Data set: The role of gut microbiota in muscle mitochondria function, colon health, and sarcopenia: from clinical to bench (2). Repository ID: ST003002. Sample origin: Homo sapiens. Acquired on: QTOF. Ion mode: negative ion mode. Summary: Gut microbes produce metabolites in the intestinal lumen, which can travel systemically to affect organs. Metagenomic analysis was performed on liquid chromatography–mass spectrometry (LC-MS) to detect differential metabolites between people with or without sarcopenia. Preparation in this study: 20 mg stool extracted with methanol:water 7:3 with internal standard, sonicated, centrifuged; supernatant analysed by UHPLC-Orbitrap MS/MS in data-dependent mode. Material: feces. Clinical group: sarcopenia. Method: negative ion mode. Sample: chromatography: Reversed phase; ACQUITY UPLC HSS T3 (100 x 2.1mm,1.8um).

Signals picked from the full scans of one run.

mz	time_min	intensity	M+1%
299.165	6.57	9.8e2	-
59.015	6.57	7.8e2	-
362.160	6.57	7.0e2	-
420.228	6.57	4.8e2	-
404.275	6.58	1.2e3	-
197.118	6.58	9.8e2	-
153.129	6.58	3.8e2	-
379.253	6.58	3.6e2	-
377.256	6.59	8.3e2	-
203.832	6.59	4.0e2	-
413.252	6.59	2.8e2	-
172.883	6.60	2.9e2	-
521.347	6.60	2.7e2	-
481.316	6.60	2.5e2	-
551.304	6.60	3.4e2	-
465.286	6.61	7.8e2	33
173.013	6.61	3.9e2	-
569.308	6.61	3.7e2	-
634.888	6.61	2.4e2	-
457.280	6.62	6.0e2	-
155.865	6.62	3.2e2	-
487.245	6.64	6.2e2	-
493.301	6.64	4.1e2	-
114.934	6.64	3.3e2	-
224.826	6.64	2.9e2	-
514.264	6.65	1.2e3	-
387.253	6.65	3.1e2	-
539.355	6.65	2.6e2	-
491.299	6.65	2.5e2	-
389.269	6.66	5.7e2	-
441.240	6.66	5.2e2	-
513.287	6.66	3.0e2	-
195.933	6.67	7.6e2	-
481.279	6.67	4.7e2	-
520.908	6.67	3.1e2	-
443.299	6.67	3.0e2	-
224.028	6.68	9.6e2	-
473.302	6.68	5.5e2	-
225.025	6.68	4.7e2	-
525.252	6.68	3.5e2	-
497.346	6.69	1.1e3	36
257.175	6.69	3.2e2	-
255.159	6.70	9.9e2	-
443.254	6.70	7.1e2	-
470.274	6.70	4.5e2	-
611.342	6.70	3.2e2	-
565.279	6.70	2.9e2	-
443.211	6.70	4.1e2	-
493.314	6.70	3.8e2	-
609.325	6.70	3.6e2	-
449.325	6.70	2.9e2	-
553.319	6.71	6.2e2	-
200.138	6.71	2.8e2	-
484.297	6.72	2.8e2	-
243.160	6.73	6.9e2	-
224.826	6.73	3.8e2	-
110.984	6.73	3.7e2	-
217.850	6.73	2.9e2	-
625.358	6.74	4.9e2	-
371.188	6.75	5.5e2	-
515.301	6.75	9.3e2	-
483.294	6.75	8.6e2	-
197.764	6.75	3.5e2	-
550.336	6.77	1.2e3	44
526.301	6.77	4.5e2	-
499.291	6.77	4.3e2	-
525.314	6.77	3.7e2	-
387.968	6.77	3.6e2	-
364.938	6.77	2.7e2	-
517.313	6.77	2.5e2	-
487.199	6.78	1.2e3	35
523.318	6.78	1.1e3	-
551.303	6.78	5.5e2	-
582.282	6.78	2.7e2	-
449.289	6.78	2.7e2	-
768.861	6.78	2.5e2	-
498.288	6.79	5.0e2	-
451.304	6.80	4.6e2	-
170.887	6.80	5.0e2	-
447.310	6.82	9.0e2	-
417.321	6.83	7.6e2	-
545.345	6.84	5.0e2	-
465.293	6.84	4.3e2	-
413.253	6.84	4.2e2	-
367.212	6.84	2.9e2	-
569.315	6.84	2.7e2	-
387.969	6.85	1.1e3	-
309.130	6.85	4.8e2	-
351.993	6.85	3.6e2	-
521.304	6.85	3.4e2	-
389.967	6.85	1.3e3	-
312.105	6.85	9.0e2	-
218.876	6.86	3.9e2	-
155.865	6.86	3.6e2	-
391.211	6.86	2.9e2	-
293.175	6.87	9.9e2	-
357.173	6.87	7.6e2	-
245.895	6.87	6.5e2	-
501.319	6.87	4.7e2	-
393.227	6.87	3.9e2	-
